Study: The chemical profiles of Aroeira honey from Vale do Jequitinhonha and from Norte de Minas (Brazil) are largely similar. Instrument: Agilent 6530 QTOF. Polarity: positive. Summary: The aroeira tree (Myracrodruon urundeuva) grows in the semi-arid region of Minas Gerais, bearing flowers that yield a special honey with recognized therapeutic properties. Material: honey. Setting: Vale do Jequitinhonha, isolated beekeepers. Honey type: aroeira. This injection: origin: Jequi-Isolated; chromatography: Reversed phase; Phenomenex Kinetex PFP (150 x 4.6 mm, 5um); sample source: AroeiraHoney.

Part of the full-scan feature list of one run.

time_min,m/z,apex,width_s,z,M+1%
9.54,188.070,1.9e3,5,-,-
9.54,128.071,1.1e3,7,-,-
9.54,246.126,1.0e3,4,-,-
9.55,243.114,1.6e3,7,-,-
9.55,233.133,1.5e3,11,-,-
9.55,172.041,1.3e3,7,-,-
9.55,285.124,1.1e3,13,-,-
9.56,217.103,1.9e3,7,-,-
9.56,152.903,1.5e3,23,-,-
9.56,175.920,1.3e3,4,-,-
9.56,307.079,1.2e3,4,-,-
9.56,127.075,1.1e3,10,-,-
9.56,216.980,1.1e3,15,-,-
9.56,321.097,1.1e3,6,-,-
9.56,273.219,1.0e3,6,-,-
9.56,347.126,3.0e3,7,1,30
9.56,257.134,1.0e3,5,-,-
9.56,348.134,9.9e2,4,-,-
9.56,271.206,9.6e2,28,-,-
9.57,371.168,2.4e3,4,-,-
9.57,120.046,1.5e3,7,-,-
9.57,120.954,1.3e3,47,-,-
9.57,421.167,1.2e3,6,-,-
9.57,367.073,9.9e2,9,-,-
9.57,152.983,9.5e2,5,-,-
9.58,123.080,2.1e3,7,-,-
9.58,116.050,1.8e3,4,-,-
9.58,162.057,1.5e3,4,-,-
9.58,201.125,1.2e3,13,-,-
9.58,209.080,1.1e3,8,-,-
9.59,195.089,2.1e3,3,-,-
9.59,943.992,1.7e3,13,-,-
9.59,110.071,1.6e3,28,-,-
9.59,331.128,1.4e3,10,-,-
9.59,266.135,1.3e3,4,-,-
9.59,243.941,1.1e3,31,-,-
9.59,428.191,9.9e2,8,-,-
9.60,265.134,3.6e3,4,-,-
9.60,132.081,1.2e3,17,-,-
9.60,335.101,1.1e3,3,-,-
